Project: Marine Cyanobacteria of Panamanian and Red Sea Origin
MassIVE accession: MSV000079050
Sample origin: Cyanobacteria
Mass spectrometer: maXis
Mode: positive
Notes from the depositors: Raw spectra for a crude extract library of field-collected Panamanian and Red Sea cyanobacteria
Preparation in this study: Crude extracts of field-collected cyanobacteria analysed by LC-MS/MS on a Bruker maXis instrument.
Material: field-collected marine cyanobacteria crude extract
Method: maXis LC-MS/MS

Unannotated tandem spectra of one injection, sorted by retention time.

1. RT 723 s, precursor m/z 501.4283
<4% at m/z 452.452.
4-15% at m/z 153.162 179.102 180.094 247.920 278.141 350.292 365.250 390.264 403.302 405.306 442.334 481.447 483.398 483.453 498.482 499.332 499.359 499.513.
>50% at m/z 501.428.

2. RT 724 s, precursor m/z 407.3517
4-15% at m/z 63.042 84.873 105.071 123.078 133.101 137.065 147.115 148.119 149.132 157.069 161.052 161.130 165.084 167.117 197.167 217.191 269.259 361.304 362.318 369.354 376.315 389.260 405.162 405.210.
15-50% at m/z 152.076 375.324 405.322.
>50% at m/z 151.075.

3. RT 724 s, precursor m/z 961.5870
4-15% at m/z 225.047 239.095 352.195 359.034 380.176 381.192 383.350 416.200 417.221 467.271 503.102 504.103 534.396 535.283 605.392 659.361 660.349 683.236 705.341 898.564 899.581 899.659 900.599 931.301 959.857.
15-50% at m/z 958.584 959.603.
>50% at m/z 961.585.

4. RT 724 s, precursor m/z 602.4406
4-15% at m/z 133.064 163.074 197.082 226.077 281.139 321.134 360.182 376.176 378.187 411.277 488.300 491.318 493.273 494.281 523.401 546.386 600.539.
15-50% at m/z 161.060 179.070 189.057 207.065 299.145 433.253 490.312 545.380 600.422.
>50% at m/z 225.075 602.440.

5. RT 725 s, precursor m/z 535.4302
15-50% at m/z 107.086 147.120 155.086 157.105 171.117 183.113 189.161 195.122 204.189 213.164 269.224 293.230 402.336 443.360 444.380 532.446.
>50% at m/z 119.084 121.102 137.133 161.132 177.165 185.139 197.132 203.180 501.479 533.376 533.445 535.433.

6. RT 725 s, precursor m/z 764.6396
4-15% at m/z 150.086 285.007 300.167 305.156 328.150 345.258 396.434 406.332 407.332 420.240 421.253 465.402 482.379 498.377 501.399 502.412 586.532 760.584 761.503 761.578.
15-50% at m/z 236.148 456.315 500.392 761.677 762.622 762.677.
>50% at m/z 455.314 764.636.

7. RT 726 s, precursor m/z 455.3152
<4% at m/z 120.082 133.098 135.115 140.108 165.156 175.016 201.166 202.152 300.267 315.157 328.302 329.170 357.320 396.417 399.381 404.383 405.368 413.264 435.216 439.383 440.410 441.421 445.863 452.422 453.329 453.401 453.460.
>50% at m/z 455.314.

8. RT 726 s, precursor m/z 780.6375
<4% at m/z 236.149 514.407 518.399 778.568.
4-15% at m/z 118.086 498.378 499.382 778.660.
15-50% at m/z 252.144 517.392.
>50% at m/z 516.389 780.635.

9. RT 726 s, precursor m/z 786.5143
<4% at m/z 499.383 500.385 517.392 615.366 782.564.
4-15% at m/z 272.165 282.144 283.158 300.157 318.168 328.152 347.169 364.176 420.243 442.214 516.394 518.391 614.371 666.472 726.492 727.502 728.497 782.648 783.647 784.553 784.662.
15-50% at m/z 346.163.
>50% at m/z 786.513.

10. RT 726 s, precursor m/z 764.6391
4-15% at m/z 323.161 346.166 406.334 407.329 408.349 420.241 453.374 455.226 457.320 472.789 498.375 502.398 594.438 661.443 705.544 728.154 760.572 761.579.
15-50% at m/z 236.148 455.315 456.314 482.386 501.398 761.676 762.623 762.677.
>50% at m/z 500.393 764.635.

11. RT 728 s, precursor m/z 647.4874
4-15% at m/z 115.057 133.086 142.059 197.133 200.104 217.151 233.145 237.110 263.141 277.213 283.179 284.182 334.272 335.306 359.065 362.271 374.344 394.354 463.312 464.324 589.312 628.410 629.551 630.607 644.377 644.546.
15-50% at m/z 645.489.
>50% at m/z 647.485.

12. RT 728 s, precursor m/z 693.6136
4-15% at m/z 115.087 130.085 130.106 146.114 182.061 274.140 352.285 380.323.
15-50% at m/z 129.102 144.101 236.150 251.091 320.145 394.217 430.352 432.334 456.364 458.382 460.360 653.325 655.304 690.520 691.442 691.581.
>50% at m/z 474.379 691.457 691.510 693.613.

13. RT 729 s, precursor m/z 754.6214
<4% at m/z 118.085 237.151 254.144 454.391 482.383 489.397 502.407 514.407 518.399 736.606 750.680 751.663.
4-15% at m/z 253.146 470.385 472.365 491.373 498.375 500.395 501.397 570.381.
15-50% at m/z 236.149 252.145 488.393 490.372 516.390 517.396.
>50% at m/z 752.638 754.619.

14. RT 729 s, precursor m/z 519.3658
<4% at m/z 135.120 151.076 189.128 233.188 239.092 299.062 307.112 452.427 487.475 503.444 517.307.
4-15% at m/z 106.073 107.084 162.131 223.065 281.049 295.111 356.133 407.239 419.341 421.357 424.362 477.310 484.450 505.436 516.401 517.374.
>50% at m/z 519.364.

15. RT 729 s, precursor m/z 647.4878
4-15% at m/z 134.093 134.109 144.090 153.170 157.099 187.152 196.135 223.066 225.054 228.059 237.110 283.177 287.004 291.227 301.059 356.067 357.061 358.071 372.093 422.351 463.315 465.286 585.413 589.320 631.504 644.536 645.508.
>50% at m/z 647.487.

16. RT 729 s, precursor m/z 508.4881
<4% at m/z 256.241 409.349 410.361 421.184 490.464 505.321.
4-15% at m/z 95.085 119.094 145.095 161.135 232.214 283.242 328.317 410.434 435.225 454.447 465.342 473.395 488.449 490.417 491.462 492.478 505.419 506.336 506.410.
>50% at m/z 508.488.

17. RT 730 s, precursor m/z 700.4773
<4% at m/z 144.102 369.302 376.210 445.257 446.344 456.366 489.401 642.456.
4-15% at m/z 228.138 236.150 246.147 256.134 274.143 292.155 302.139 321.154 416.207 460.364 461.367 475.385 528.329 588.349 641.456.
15-50% at m/z 320.149 474.379 640.454 698.595.
>50% at m/z 700.475.

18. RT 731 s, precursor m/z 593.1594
4-15% at m/z 147.067 149.046 223.078 240.096 266.999 268.001 268.982 281.053 282.048 286.008 287.005 300.064 301.056 359.021 371.103 373.080 400.983 415.040 418.998 489.062 579.131.
15-50% at m/z 221.085 239.093 285.009 299.062 357.069.
>50% at m/z 355.070 356.071.

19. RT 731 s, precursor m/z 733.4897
4-15% at m/z 116.070 153.106 477.374 482.380 731.515.
15-50% at m/z 236.148 253.145 380.314 381.315 439.388 454.354 456.368 472.365 473.372 474.374 498.378 501.393 502.412 561.343 673.455 729.521 729.609 730.533 730.595 731.390 731.615.
>50% at m/z 500.395 733.490.

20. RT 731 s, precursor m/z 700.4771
<4% at m/z 162.113 229.147 642.458.
4-15% at m/z 144.101 246.150 256.132 274.143 292.157 302.141 321.155 416.205 442.350 456.370 460.364 461.369 475.388 476.388 529.336 588.352 589.356 641.458.
15-50% at m/z 236.151 320.150 474.380 528.331 640.454.
>50% at m/z 698.593 700.474.

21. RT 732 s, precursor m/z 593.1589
4-15% at m/z 147.065 149.045 181.050 221.085 222.087 240.095 268.000 268.994 286.010 300.062 358.068 371.099 373.084 374.083 400.983 415.031 418.997 420.988 489.051 591.488.
15-50% at m/z 239.094 266.997 281.053 285.010 299.062 356.071 357.067.
>50% at m/z 355.071.

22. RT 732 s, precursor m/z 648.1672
4-15% at m/z 159.124 196.001 223.067 227.189 233.168 238.081 264.269 284.175 285.010 287.270 333.266 358.074 361.022 372.094 373.106 375.093 630.621 645.497 646.415.
15-50% at m/z 169.121 237.081 283.172 299.072 357.067 374.098 646.466 646.505.
>50% at m/z 648.168.

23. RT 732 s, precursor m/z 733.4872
4-15% at m/z 279.085 329.107 381.325 449.215 457.369 472.457 502.412 519.354 561.334 563.530 583.417 621.380 729.450 731.232 731.630.
15-50% at m/z 236.148 454.353 472.362 474.374 482.387 500.398 501.398 673.460 729.612 731.539 731.557.
>50% at m/z 380.316 733.478.

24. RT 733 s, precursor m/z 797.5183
<4% at m/z 143.998 147.064 193.124 375.343 497.303 793.545 795.764.
4-15% at m/z 118.086 122.101 311.256 456.309 496.296 518.413 543.292 543.444 544.301 544.456 563.394 778.627 779.621 794.549 794.601 794.650 795.501 795.563 795.701.
15-50% at m/z 495.293.
>50% at m/z 797.517.

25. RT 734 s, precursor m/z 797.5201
<4% at m/z 104.109 185.132 201.070 203.069 236.152 247.123 313.274 512.387 516.382 516.426 561.441 612.449 778.620 780.634 794.576 795.743.
4-15% at m/z 201.157 311.261 496.294 497.301 543.292 793.570 794.528 794.614 794.693 795.578.
15-50% at m/z 495.296.
>50% at m/z 797.517.

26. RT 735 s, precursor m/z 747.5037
4-15% at m/z 127.118 149.043 162.116 221.078 225.039 283.045 285.849 290.233 311.255 408.343 409.356 470.388 482.379 486.375 489.054 493.275 498.388 516.403 629.558.
15-50% at m/z 144.098 236.153 495.287 745.392 745.535 745.587.
>50% at m/z 488.393 500.393 747.502.

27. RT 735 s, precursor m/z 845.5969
<4% at m/z 146.118 198.146 228.203 309.260 409.289 506.443 521.266 626.445 633.383 783.525 843.196 843.760.
4-15% at m/z 227.192 231.000 455.317 513.848 565.242 591.415 645.424 791.580 841.646 841.687 842.135 842.587 843.536 843.574 843.660.
>50% at m/z 845.595.

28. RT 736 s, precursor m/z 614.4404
<4% at m/z 121.097 139.043 147.117 157.104 161.130 187.073 195.104 197.133 201.161 285.226 286.226 311.299 332.279 359.256 447.183 596.502 611.443 612.451 612.501.
4-15% at m/z 267.207 311.260 373.178 390.190 391.187 503.316 612.537.
15-50% at m/z 502.315.
>50% at m/z 614.440.

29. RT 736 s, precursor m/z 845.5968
<4% at m/z 86.083 111.048 208.111 227.206 228.205 503.242 522.200 523.337 545.381 553.260 565.245 680.647 828.530 841.526 842.517 842.634 843.723.
4-15% at m/z 618.506 841.641 842.560 843.536.
>50% at m/z 845.596.

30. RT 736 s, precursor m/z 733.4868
4-15% at m/z 144.101 297.101 439.392 454.355 475.381 501.398 543.324 621.354 729.389.
15-50% at m/z 146.117 449.217 474.381 482.389 498.373 502.402 561.349 562.333 673.462 674.467 729.616 730.610 731.522 731.572.
>50% at m/z 236.149 380.316 472.362 500.395 733.485.

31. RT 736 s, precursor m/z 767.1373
4-15% at m/z 167.133 237.154 332.181 419.001 420.986 488.349 493.247 499.380 501.395 502.400 506.102 515.364 533.885 570.383 592.935 706.537 763.479 763.587 763.697 764.168 764.524 765.166 765.530 765.570.
15-50% at m/z 236.150 500.393.
>50% at m/z 764.638 767.138.

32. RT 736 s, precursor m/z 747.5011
4-15% at m/z 146.117 180.155 358.092 371.099 373.208 380.313 437.364 465.397 743.563 745.396.
15-50% at m/z 400.982 408.353 445.296 470.382 482.381 486.380 492.816 493.281 495.292 500.391 744.473 744.578 745.473 745.596 745.682.
>50% at m/z 236.146 488.396 747.500.

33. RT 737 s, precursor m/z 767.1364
4-15% at m/z 114.059 144.102 177.120 183.101 204.150 231.197 236.147 236.174 342.909 367.345 371.098 447.275 484.428 499.372 501.398 502.399 593.291 596.733 752.384 763.447 763.684 764.524.
15-50% at m/z 482.386 500.396 763.590 765.525.
>50% at m/z 764.637 767.136.

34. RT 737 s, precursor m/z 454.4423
4-15% at m/z 95.084 138.092 170.108 186.111 198.190 245.223 258.220 272.241 286.254 357.309 391.394 392.396 404.400 413.264 435.431 452.510.
15-50% at m/z 409.400.
>50% at m/z 440.409 454.441.

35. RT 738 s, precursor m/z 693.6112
15-50% at m/z 110.109 121.103 123.120 165.088 193.016 247.240 294.133 320.154 350.191 380.317 383.333 430.168 431.355 446.344 458.342 458.384 459.385 488.405 506.342 690.527 691.397.
>50% at m/z 236.151 460.361 474.381 474.419 691.458 691.502 693.614.

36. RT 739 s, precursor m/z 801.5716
<4% at m/z 107.082 109.068 139.039 208.100 225.170 258.149 337.158 359.037 469.399 493.368 503.119 521.388 547.337 562.336 601.398 681.541 799.475.
4-15% at m/z 233.176 314.114 496.288 780.634 797.516 797.617 798.529 798.615 799.557 799.639.
>50% at m/z 801.570.

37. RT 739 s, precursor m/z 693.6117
4-15% at m/z 146.117 178.095 179.108 179.142 249.149 393.339 430.358 527.396 550.547 690.604.
15-50% at m/z 165.093 177.090 193.013 236.148 276.121 352.281 380.319 381.328 439.396 455.341 456.370 458.385 460.362 690.463 690.524 691.482.
>50% at m/z 474.379 693.615.

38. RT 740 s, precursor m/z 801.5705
<4% at m/z 97.101 202.118 228.205 241.163 267.248 277.133 289.111 311.111 372.274 438.368 449.352 469.401 517.430 518.411 521.408 545.354 633.350 784.544 797.606 797.707 798.637 799.157 799.445 799.518 799.612 799.681.
4-15% at m/z 227.198.
>50% at m/z 801.568.

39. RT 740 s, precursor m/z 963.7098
<4% at m/z 318.213 355.063 359.030 414.330 431.084 503.105 504.105 826.644 959.682.
4-15% at m/z 279.229 281.051 299.057 320.225 413.327 429.092 435.307 552.399 615.455 732.537 848.625 849.629 960.610 961.688.
15-50% at m/z 319.224 551.388 731.539 847.628.
>50% at m/z 963.710.

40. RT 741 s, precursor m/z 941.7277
4-15% at m/z 123.116 135.116 137.134 195.133 196.142 223.165 243.207 261.251 281.241 395.314 415.329 512.406 667.273 691.552 807.639 808.631 827.656 828.652 937.555 939.651 941.720.
15-50% at m/z 261.220 279.232 280.234 414.332 826.647.
>50% at m/z 413.325 825.644.

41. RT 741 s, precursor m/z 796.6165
4-15% at m/z 105.069 149.040 184.074 188.146 229.208 233.178 236.149 252.144 255.231 378.145 384.331 497.303 508.374 516.392 593.272 779.623 793.577.
15-50% at m/z 199.167 228.205 249.079 324.115 520.360 793.534 793.642 794.604 794.667.
>50% at m/z 227.201 796.622.

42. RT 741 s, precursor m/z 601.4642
4-15% at m/z 178.091 179.102 194.123 209.152 223.131 311.221 338.236 409.290 410.293 497.381 498.383 527.390 528.387.
15-50% at m/z 295.189 337.234 367.245 456.336.
>50% at m/z 177.089 193.119 455.335.

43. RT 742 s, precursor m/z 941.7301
4-15% at m/z 109.100 119.087 121.104 123.117 135.115 151.149 161.135 165.128 209.154 223.167 243.207 261.220 280.236 511.393 575.469 807.631 808.633 809.634 823.629 824.631 827.646 941.728.
15-50% at m/z 395.314 414.328 826.649.
>50% at m/z 279.232 413.327 825.644.

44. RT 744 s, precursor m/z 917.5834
4-15% at m/z 351.107 469.324 470.338 480.252 504.250 553.272 565.245 566.250 581.267 638.306 640.283 857.604 886.550 914.662.
15-50% at m/z 521.253 552.277 580.264 606.247 607.250 608.261 639.281 641.275 885.556 914.597 915.604 915.683.
>50% at m/z 579.258 917.581.

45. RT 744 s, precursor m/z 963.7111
4-15% at m/z 317.209 320.230 355.073 359.029 413.328 429.087 433.291 435.310 436.309 503.107 504.111 549.374 550.378 552.395 729.531 730.532 731.539 732.547 846.615 847.620 848.635 959.680 960.684.
15-50% at m/z 319.225 551.393 845.611.
>50% at m/z 961.695 963.710.

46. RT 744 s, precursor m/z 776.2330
4-15% at m/z 301.059 357.068 361.026 429.089 446.123 500.395 504.113 776.225.
15-50% at m/z 223.064 225.044 236.151 252.144 267.000 281.052 285.009 297.087 299.063 341.020 356.070 359.030 372.102 373.099 445.122 503.108 514.412.
>50% at m/z 355.071 371.101 516.391.

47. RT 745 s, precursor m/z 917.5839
4-15% at m/z 351.105 521.254 534.243 553.273 566.247 581.264 606.247 637.298 640.290 641.281 745.478 857.608 858.614 914.548 914.600 914.662 915.532 915.609.
15-50% at m/z 469.331 503.244 552.275 565.245 579.260 580.269 607.257 608.262 639.280.
>50% at m/z 917.584.

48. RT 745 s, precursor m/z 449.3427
4-15% at m/z 150.054 159.079 165.123 167.035 169.061 180.105 211.075 211.112 213.085 223.118 225.095 235.107 236.114 238.097 239.123 241.129 251.106 251.154 267.140 367.258 431.330.
15-50% at m/z 150.025 187.078 199.078 227.106 253.121.
>50% at m/z 149.024 449.343.

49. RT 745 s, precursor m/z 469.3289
<4% at m/z 440.418 466.546.
4-15% at m/z 100.075 177.093 242.119 254.155 329.172 337.210 370.237 431.449 447.341 448.347 450.434 452.425 454.423 466.438 467.364 467.450.
>50% at m/z 469.329.

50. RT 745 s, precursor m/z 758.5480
4-15% at m/z 118.094 160.100 223.058 253.149 355.068 385.095 406.334 455.401 472.407 473.364 474.378 489.408 490.374 499.375 500.386 502.444 518.404 711.122 728.144.
15-50% at m/z 252.142 491.380 498.375 516.388 517.394 754.622 756.630.
>50% at m/z 755.625 758.545.

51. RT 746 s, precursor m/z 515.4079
<4% at m/z 95.081 109.100 147.067 274.153 282.046 305.258 326.966 346.225 503.112 512.511 512.522 513.382.
4-15% at m/z 149.045 194.122 238.112 299.059 415.029 471.416 512.440 513.418.
15-50% at m/z 237.111.
>50% at m/z 193.120 515.408.
